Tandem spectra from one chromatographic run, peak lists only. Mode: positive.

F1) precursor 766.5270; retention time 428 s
**abundant [33-100%]** 766.5244
**low abundance [0-8%]** 86.0671 96.9980 122.0722 123.0551 132.0775 137.0321 147.0964 161.1118 163.0926 163.9850 184.0554 209.0705 237.0961 267.1116 289.1862 291.1064 291.1815 293.1943 309.0991 309.1179 338.2731 375.2406 437.1879 495.4049 559.4683 615.4880 667.4804 679.4526 763.4838 763.5421 763.6089 764.3509 764.4286 764.5419 764.6381

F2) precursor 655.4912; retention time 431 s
**abundant [33-100%]** 653.4753 655.4911
**low abundance [0-8%]** 264.2520 282.2636 317.1967 319.2125 337.2666 373.2254 375.2411 638.6120

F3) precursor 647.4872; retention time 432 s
**abundant [33-100%]** 647.4853
**less abundant [8-33%]** 335.2474 337.2636
**low abundance [0-8%]** 79.0209 81.0389 95.0575 119.0584 121.0740 133.0750 135.0937 149.1096 161.1110 173.1103 175.1263 201.1413 243.1937 259.1888 261.2054 277.2026 335.2095 336.2118 336.2519 338.2689 351.2447 352.2469 391.2425 392.2375 507.3623 597.4891 598.4918 613.4788 614.4865 615.4958 644.4891 645.4682 645.5320

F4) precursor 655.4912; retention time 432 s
**abundant [33-100%]** 653.4763 655.4911
**low abundance [0-8%]** 282.2663 317.1981 318.2015 319.2117 320.2168 337.2659 338.2632 373.2276 374.2317 375.2410 638.6076

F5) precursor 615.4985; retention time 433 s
**abundant [33-100%]** 615.4987
**less abundant [8-33%]** 337.2636 597.4825
**low abundance [0-8%]** 81.0396 95.0565 105.0413 109.0742 121.0752 123.0158 123.0873 125.0699 133.0583 133.0759 135.0943 137.1097 159.0991 161.1109 163.1277 173.1094 175.1255 185.1131 191.1587 247.2232 261.2091 323.2468 339.2712 347.2516 431.3467 523.4482 541.4608 545.4183 598.4922 613.3484 613.4357 613.4725 613.5210

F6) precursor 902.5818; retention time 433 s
**abundant [33-100%]** 599.5035 600.5057
**less abundant [8-33%]** 188.0727 601.5089
**low abundance [0-8%]** 151.1284 206.0850 220.0197 263.2223 268.0461 286.0562 304.0652 337.2643 602.5084 655.4894 656.4910 733.4468 738.5424 760.4844 818.5291 819.5382 866.5554 899.7676

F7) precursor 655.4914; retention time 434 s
**abundant [33-100%]** 655.4914
**less abundant [8-33%]** 653.4760
**low abundance [0-8%]** 282.2660 301.2040 317.1975 319.2140 320.2168 337.2646 373.2265 375.2425 638.6132

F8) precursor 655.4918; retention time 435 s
**abundant [33-100%]** 655.4910
**less abundant [8-33%]** 653.4767
**low abundance [0-8%]** 282.2680 300.2803 301.2025 317.1972 318.2009 319.2142 320.2165 337.2636 338.2675 339.2709 359.2485 373.2281 375.2419 376.2460 638.6074

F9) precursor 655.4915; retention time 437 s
**abundant [33-100%]** 653.4749 655.4913
**low abundance [0-8%]** 264.2532 282.2672 283.2684 300.2758 317.1989 319.2126 320.2173 337.2651 373.2258 375.2421 638.6122 639.6061

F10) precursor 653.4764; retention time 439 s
**abundant [33-100%]** 653.4760
**low abundance [0-8%]** 95.0560 109.0748 123.0904 135.0904 261.2053 264.2552 265.2379 282.2644 283.2671 300.2782 317.1988 318.1971 319.2146 335.2502 336.2523 337.2663 338.2684 356.3404 373.2263 374.2310 375.2403 597.4893 615.4943 620.6031 638.6058 639.6110 651.4473

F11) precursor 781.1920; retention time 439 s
**abundant [33-100%]** 184.0532
**less abundant [8-33%]** 781.1924
**low abundance [0-8%]** 185.0566 355.0597 778.5230

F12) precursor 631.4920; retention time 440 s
**abundant [33-100%]** 629.4741
**less abundant [8-33%]** 179.1240 277.2012 293.1962 337.2628 351.2444 613.4844 631.4904
**low abundance [0-8%]** 93.0392 95.0565 99.0513 105.0417 107.0595 121.0755 122.0686 125.0694 132.0778 135.0918 147.0945 149.1093 151.0887 161.1094 180.1281 181.0595 185.1135 245.2086 278.2079 294.1941 295.2153 338.2692 349.2244 350.2318 352.2466 614.4849 615.4864

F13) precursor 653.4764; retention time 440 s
**abundant [33-100%]** 653.4755
**less abundant [8-33%]** 317.1973 373.2252
**low abundance [0-8%]** 81.0378 95.0562 121.0739 135.0930 252.2545 264.2536 265.2360 268.2487 282.2648 283.2704 299.2967 300.2789 309.3221 310.2968 318.2014 319.2100 327.3274 335.2474 337.2642 338.2662 339.2719 374.2292 375.2373 565.5641 597.4912 620.5971 638.6104 639.6089

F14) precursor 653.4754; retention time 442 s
**abundant [33-100%]** 653.4761
**less abundant [8-33%]** 317.1983
**low abundance [0-8%]** 119.0599 264.2542 265.2392 281.2847 282.2658 283.2716 299.2940 300.2793 310.2982 318.2012 319.2090 327.3281 337.2640 373.2262 374.2325 565.5674 620.5922 638.6087 639.6107

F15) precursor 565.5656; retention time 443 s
**abundant [33-100%]** 282.2666 310.2997
**less abundant [8-33%]** 281.2824 283.2707 299.2956 309.3147 311.3034 327.3269
**low abundance [0-8%]** 284.2772 300.3001 312.3075 328.3306 429.3304 565.5622

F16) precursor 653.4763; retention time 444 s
**abundant [33-100%]** 653.4750
**less abundant [8-33%]** 317.1984
**low abundance [0-8%]** 105.0397 109.0749 121.0742 149.1095 151.0918 264.2530 265.2347 282.2664 283.2743 299.2939 300.2807 309.3147 310.3010 318.1999 319.2088 327.3269 337.2651 338.2708 373.2262 374.2306 565.5648 620.5966 638.6065 639.6147

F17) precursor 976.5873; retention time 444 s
**abundant [33-100%]** 378.0767
**less abundant [8-33%]** 379.0799 976.5872
**low abundance [0-8%]** 254.0775 280.0945 380.0833

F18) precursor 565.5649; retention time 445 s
**abundant [33-100%]** 282.2668 310.2996
**less abundant [8-33%]** 281.2817 283.2687 299.2938 309.3138 311.3040 327.3257 565.5628
**low abundance [0-8%]** 132.0767 284.2734 300.3002 312.3073 328.3319 563.3843

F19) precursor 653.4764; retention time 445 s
**abundant [33-100%]** 653.4749
**less abundant [8-33%]** 282.2651 317.1978
**low abundance [0-8%]** 97.0709 205.0507 222.1026 243.2009 252.2539 264.2583 265.2371 281.2795 283.2667 299.2934 300.2843 309.3151 310.2975 311.2982 318.2020 319.2135 320.2112 327.3261 328.3264 335.2491 337.2636 338.2682 356.3474 373.2274 374.2320 565.5713 620.5973 638.6065 639.6088 650.5383 651.3877 651.4699 651.5098

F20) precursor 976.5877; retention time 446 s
**abundant [33-100%]** 378.0774
**less abundant [8-33%]** 254.0795 379.0810 976.5875
**low abundance [0-8%]** 280.0953 380.0828

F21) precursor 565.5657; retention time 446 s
**abundant [33-100%]** 282.2660 310.2999
**less abundant [8-33%]** 281.2826 283.2711 299.2943 309.3141 311.3021 327.3268 565.5668
**low abundance [0-8%]** 105.0417 122.0705 237.0952 284.2781 300.2968 312.3042 328.3311

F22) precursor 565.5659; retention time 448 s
**abundant [33-100%]** 282.2665 310.2998
**less abundant [8-33%]** 281.2833 283.2687 299.2943 309.3154 311.3021 327.3267
**low abundance [0-8%]** 105.0394 122.0716 123.0137 132.0772 209.1021 284.2763 300.2979 312.3102 328.3320 563.3437 565.5640

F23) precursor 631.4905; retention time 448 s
**abundant [33-100%]** 629.4760 631.4899
**low abundance [0-8%]** 211.0733 293.2021 313.2635 317.1978 319.2114 337.2636 373.2266 375.2423

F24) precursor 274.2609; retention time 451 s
**abundant [33-100%]** 274.2604
**less abundant [8-33%]** 106.0555 180.0627 213.0828 235.0664 256.2498
**low abundance [0-8%]** 88.0443 91.0253 102.0633 107.0612 149.1089 160.0523 161.0601 173.0501 179.0637 191.0617 195.0743 198.0701 215.0642 230.1264 230.2339 231.0593 254.2350 257.2500 259.0990 272.1339 272.1728

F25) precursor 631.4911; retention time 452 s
**abundant [33-100%]** 629.4749 631.4903
**less abundant [8-33%]** 319.2149
**low abundance [0-8%]** 109.0729 181.0651 237.0975 293.1964 301.2011 313.2615 317.1953 320.2169 337.2607 355.0569 375.2428 376.2464

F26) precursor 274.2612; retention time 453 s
**abundant [33-100%]** 274.2600
**less abundant [8-33%]** 106.0574 161.0615 256.2473
**low abundance [0-8%]** 88.0473 102.0623 103.0256 116.0450 132.0157 158.0374 160.0503 174.1077 180.0605 204.1001 213.0854 218.0878 219.0608 223.0689 228.0974 230.1256 231.0600 233.1181 235.0684 254.2384 257.2554 272.1249 272.1682

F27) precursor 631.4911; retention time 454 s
**abundant [33-100%]** 629.4761 631.4888
**low abundance [0-8%]** 293.1956 317.1990 319.2096 373.2245

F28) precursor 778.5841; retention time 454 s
**abundant [33-100%]** 184.0535 778.5842
**low abundance [0-8%]** 185.0583 261.2034 775.5793

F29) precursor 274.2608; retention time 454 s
**abundant [33-100%]** 274.2610
**less abundant [8-33%]** 88.0466 106.0577 161.0620 213.0840 256.2485
**low abundance [0-8%]** 105.0417 117.0436 145.0291 146.0357 193.0872 200.0718 203.0647 215.0612 215.1093 217.0435 218.0815 219.0591 230.2309 235.0681 254.2336 257.2514 272.1349

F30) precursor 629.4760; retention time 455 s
**abundant [33-100%]** 629.4752
**low abundance [0-8%]** 81.0376 122.0703 137.1054 173.9903 176.0438 183.0554 193.0666 193.1006 195.0820 205.0493 281.2790 282.2679 284.9987 293.1967 299.2944 309.3161 310.2987 311.1333 313.2605 314.2724 317.1980 318.2007 319.2063 327.3269 335.2471 337.2577 341.1963 373.2250 375.2422 501.1765 565.5624 573.4833 627.2949 627.4137 627.5318

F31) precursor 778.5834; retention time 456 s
**abundant [33-100%]** 184.0533
**less abundant [8-33%]** 778.5844
**low abundance [0-8%]** 185.0555 573.4839

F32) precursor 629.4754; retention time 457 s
**abundant [33-100%]** 629.4745
**less abundant [8-33%]** 317.1985 373.2253
**low abundance [0-8%]** 123.0163 176.0461 179.1237 184.0526 191.0088 195.0835 205.0521 231.0515 235.1136 251.1039 253.0897 257.2393 265.1216 267.1073 281.2806 282.2665 299.2933 310.3016 311.2994 313.2619 318.2001 319.2076 327.3291 335.2481 337.2656 355.0550 374.2331 375.2303 473.3013 565.5696 627.3415 627.4578 627.5370

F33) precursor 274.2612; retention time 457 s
**abundant [33-100%]** 274.2603
**less abundant [8-33%]** 88.0437 106.0588 256.2479
**low abundance [0-8%]** 70.0334 86.0291 91.0247 105.0382 132.0222 133.9949 171.0338 173.0479 175.0730 179.0668 191.0646 213.0862 227.1022 230.2343 254.2314 257.2533

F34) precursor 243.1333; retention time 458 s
**abundant [33-100%]** 243.1334
**less abundant [8-33%]** 200.0747 213.0844
**low abundance [0-8%]** 100.0454 107.0347 130.0386 131.0461 132.0187 132.0511 160.0500 183.0486 187.0657 201.0810 202.0862 214.0901 241.1411

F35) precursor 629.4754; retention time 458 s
**abundant [33-100%]** 629.4749
**low abundance [0-8%]** 93.0411 105.0415 109.0756 121.0738 123.0151 123.0560 133.9956 149.1101 155.0458 181.0635 184.9656 191.0894 195.0807 197.0572 282.2687 293.2014 295.1077 295.1399 297.1199 299.2968 310.2980 313.2596 317.1983 318.2049 323.1347 327.3265 329.1495 341.1936 373.2256 374.2363 565.5659 566.5795 571.4877 627.3347 627.5380

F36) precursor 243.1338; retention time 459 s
**abundant [33-100%]** 200.0763 243.1338
**less abundant [8-33%]** 201.0838
**low abundance [0-8%]** 83.0167 132.0196 160.0518 161.0518 171.0729 203.0896 213.0843 214.0933 228.1086 241.1156

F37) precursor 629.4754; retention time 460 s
**abundant [33-100%]** 629.4752
**less abundant [8-33%]** 317.1983
**low abundance [0-8%]** 105.0429 122.0713 137.0311 145.0793 176.0408 184.0530 193.0719 195.0789 197.0595 209.0602 236.0824 276.2523 282.2691 283.2725 293.1953 297.0768 299.2956 309.0013 309.1562 310.3008 313.2615 318.2002 319.2104 359.1872 373.2244 374.2251 565.5673 566.5617 585.5319 586.5319 626.4521 627.3266 627.4242 627.5287

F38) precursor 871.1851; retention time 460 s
**abundant [33-100%]** 871.1827
**less abundant [8-33%]** 184.0502 804.5541
**low abundance [0-8%]** 176.9884 221.1012 251.0746 275.0694 294.1205 309.0877 341.2037 558.2981 599.5077 613.4766 745.4786 867.6215 868.4089 868.6950 869.5902 869.6332 869.6691

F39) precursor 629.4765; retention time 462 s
**abundant [33-100%]** 629.4791
**less abundant [8-33%]** 317.2000 373.2227 627.5348
**low abundance [0-8%]** 101.0301 122.0720 123.0923 132.0769 162.0287 176.0444 197.0593 223.0779 282.2655 295.0994 299.3106 310.2998 311.3072 313.2631 318.2034 324.8898 327.3293 356.0562 374.2357 375.2140 565.5717 585.5279 586.5321 627.4475

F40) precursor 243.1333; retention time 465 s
**abundant [33-100%]** 243.1339
**less abundant [8-33%]** 200.0765 201.0803
**low abundance [0-8%]** 130.0391 133.9463 159.0343 199.0663 202.0832 213.0856 214.0898 215.0932 224.1229 241.1204

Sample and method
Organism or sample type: Agaricus buckmacadooi
Mass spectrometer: impact HD
Setting: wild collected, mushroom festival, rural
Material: mushroom fruiting body tissue
Extract: methanol
Dataset: Mount Pisgah Mushrooms 2019 Samples
Keywords: Mushrooms, Mount Pisgah
